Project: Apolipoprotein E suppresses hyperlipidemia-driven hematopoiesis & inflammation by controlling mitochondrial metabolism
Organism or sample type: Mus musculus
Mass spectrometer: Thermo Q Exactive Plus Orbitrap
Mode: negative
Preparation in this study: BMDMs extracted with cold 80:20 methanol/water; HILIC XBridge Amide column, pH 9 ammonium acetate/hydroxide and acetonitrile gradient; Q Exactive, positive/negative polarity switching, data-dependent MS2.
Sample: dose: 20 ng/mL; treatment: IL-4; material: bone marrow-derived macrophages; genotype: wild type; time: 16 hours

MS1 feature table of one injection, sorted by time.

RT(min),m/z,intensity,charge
8.02,184.0730,1.1e6,-
8.02,88.9930,1.0e6,-
8.02,89.0472,8.6e5,-
8.02,146.9832,8.5e5,-
8.02,162.9572,7.1e5,-
8.02,89.0013,6.9e5,-
8.02,243.9685,5.5e5,-
8.02,157.0620,4.6e5,-
8.02,89.0157,4.5e5,-
8.02,276.9782,4.4e5,-
8.02,117.0558,4.3e5,-
8.02,89.0353,4.1e5,-
8.02,148.9802,3.4e5,-
8.02,187.0613,2.5e5,-
8.02,159.1029,2.5e5,-
8.02,216.0878,2.2e5,-
8.02,119.9471,1.9e5,-
8.02,389.0760,1.8e5,-
8.02,243.0624,1.6e5,-
8.02,88.6347,1.6e5,-
8.02,273.1346,1.6e5,-
8.02,241.9667,1.5e5,-
8.02,192.0669,1.4e5,-
8.02,168.8579,1.4e5,-
8.02,166.8608,1.3e5,-
8.02,182.8348,1.3e5,-
8.02,130.0592,1.3e5,-
8.02,199.0379,1.3e5,-
8.02,80.9656,1.3e5,-
8.02,231.0362,1.3e5,-
8.02,150.8868,1.2e5,-
8.02,229.1347,1.2e5,-
8.02,87.0455,1.2e5,-
8.02,180.8599,1.2e5,-
8.02,209.0952,1.2e5,-
8.02,86.0253,9.2e4,-
8.02,227.0927,8.8e4,-
8.02,177.8602,8.7e4,-
8.02,108.0126,8.0e4,-
8.05,89.1122,1.0e6,-
8.05,257.8194,9.7e5,-
8.05,174.9645,9.1e5,-
8.05,88.9368,7.3e5,-
8.05,112.8960,5.0e5,-
8.05,189.0770,4.1e5,-
8.05,259.8164,3.6e5,-
8.05,98.0247,3.5e5,-
8.05,176.9615,3.2e5,-
8.05,161.8426,3.0e5,-
8.05,89.0194,2.6e5,-
8.05,173.9681,2.6e5,-
8.05,137.0246,2.5e5,-
8.05,195.9061,2.4e5,-
8.05,203.0928,2.4e5,-
8.05,165.0123,2.3e5,-
8.05,162.0233,2.2e5,-
8.05,165.0150,2.1e5,-
8.05,116.0256,2.0e5,-
8.05,128.1862,1.8e5,-
8.05,184.8320,1.8e5,-
8.05,255.0350,1.7e5,-
8.05,160.9357,1.7e5,-
8.05,278.9751,1.7e5,-
8.05,127.8842,1.5e5,-
8.05,199.1341,1.2e5,-
8.05,174.0774,1.1e5,-
8.05,135.9211,1.1e5,-
8.05,242.7904,1.0e5,-
8.05,138.0199,1.0e5,-
8.05,211.9311,1.0e5,-
8.05,88.8528,1.0e5,-
8.05,239.0694,9.9e4,-
8.05,225.0537,9.5e4,-
8.05,219.8456,8.8e4,-
8.05,121.9442,8.4e4,-
8.05,271.1190,8.1e4,-
8.07,210.9318,1.2e6,-
8.07,255.8224,9.7e5,-
8.07,167.8345,9.4e5,1
8.07,105.0194,6.8e5,-
8.07,172.0619,6.0e5,-
8.07,147.0301,2.8e5,-
8.07,231.0875,2.5e5,-
8.07,89.0342,2.3e5,-
8.07,159.8453,2.2e5,-
8.07,131.9570,2.1e5,-
8.07,185.0225,2.1e5,-
8.07,118.9308,1.8e5,-
8.07,186.0773,1.7e5,-
8.07,114.0198,1.6e5,-
8.07,220.8899,1.4e5,-
8.07,187.0201,1.3e5,-
8.07,122.9759,1.2e5,-
8.07,202.9877,1.2e5,-
8.07,128.0719,1.1e5,-
8.07,175.0978,9.4e4,-
8.07,212.9285,8.4e4,-
8.07,134.8995,8.3e4,-
8.10,164.8364,9.1e5,-
8.10,127.0014,6.5e5,-
8.10,145.0872,3.4e5,-
8.10,156.0304,3.0e5,-
8.10,145.0144,2.9e5,-
8.10,209.9345,2.8e5,-
8.10,102.9569,2.6e5,-
8.10,229.1083,2.6e5,-
8.10,205.1084,2.5e5,-
8.10,196.0384,2.1e5,-
8.10,190.9706,2.0e5,-
8.10,259.1553,1.9e5,-
8.10,127.0403,1.8e5,-
8.10,197.0224,1.7e5,-
8.10,245.1395,1.6e5,-
8.10,217.1084,9.7e4,-
8.10,261.0981,9.3e4,-
8.10,95.9940,9.0e4,-
8.10,275.1137,7.3e4,-
8.10,104.9539,7.0e4,-
8.10,215.0563,6.8e4,-
8.13,256.0596,7.8e5,-
8.13,175.0614,6.5e5,-
8.13,176.9813,5.6e5,-
8.13,74.0249,5.0e5,-
8.13,173.1184,4.7e5,-
8.13,184.0207,3.9e5,-
8.13,188.0566,3.6e5,-
8.13,194.9558,3.2e5,-
8.13,149.0457,2.7e5,-
8.13,205.0720,2.3e5,-
8.13,191.0564,2.2e5,-
8.13,258.0567,2.1e5,-
8.13,271.0411,2.0e5,-
8.13,172.8303,2.0e5,-
8.13,224.0333,2.0e5,-
8.13,170.0462,1.9e5,-
8.13,180.0436,1.8e5,-
8.13,126.0562,1.7e5,-
8.13,158.0461,1.6e5,-
8.13,218.8930,1.6e5,-
8.13,72.9933,1.6e5,-
8.13,251.1057,1.5e5,-
8.13,398.1051,1.4e5,-
8.13,217.0527,1.3e5,-
8.13,271.1554,1.1e5,-
8.16,215.1290,1.1e6,1
8.16,92.0347,1.0e6,-
8.16,192.9588,9.5e5,-
8.16,132.9004,8.7e5,-
8.16,137.8920,6.1e5,-
8.16,201.1135,5.8e5,-
8.16,83.0255,5.7e5,-
8.16,201.8023,5.0e5,-
8.16,275.0361,4.8e5,-
8.16,250.9818,4.6e5,-
8.16,116.9287,4.4e5,-
8.16,131.0715,4.1e5,-
8.16,170.8335,3.6e5,-
8.16,163.0614,3.2e5,-
8.16,178.9786,2.9e5,-
8.16,259.1188,2.8e5,-
8.16,111.0201,2.7e5,-
8.16,154.8690,2.7e5,-
8.16,136.0075,2.7e5,-
8.16,135.9711,2.6e5,-
8.16,98.9668,2.6e5,-
8.16,134.0475,2.6e5,-
8.16,174.8398,2.4e5,-
8.16,252.9791,2.3e5,-
8.16,157.8628,2.2e5,-
8.16,193.8158,2.1e5,-
8.16,286.9122,1.9e5,-
8.16,192.9674,1.9e5,-
8.16,237.0553,1.8e5,-
8.16,243.0460,1.8e5,-
8.16,156.8660,1.8e5,-
8.16,236.9529,1.7e5,-
8.16,174.0040,1.7e5,-
8.16,128.0105,1.6e5,-
8.16,186.0178,1.6e5,-
8.16,203.0564,1.6e5,-
8.16,196.0730,1.5e5,-
8.16,259.0410,1.4e5,-
8.16,327.0678,1.4e5,-
8.16,151.0614,1.4e5,-
8.16,185.1184,1.4e5,-
8.16,319.0083,1.4e5,-
8.16,257.1033,1.4e5,-
8.16,255.1241,1.3e5,-
8.16,300.0681,1.3e5,-
8.16,273.0568,1.3e5,-
8.16,151.8744,1.3e5,-
8.16,219.0876,1.1e5,-
8.16,251.0562,1.1e5,-
8.16,204.0435,1.1e5,-
8.16,196.8115,1.1e5,-
8.16,342.0789,1.0e5,-
8.16,220.9713,9.3e4,-
8.16,213.0770,9.0e4,-
8.16,273.0383,8.8e4,-
8.16,313.0520,8.6e4,-
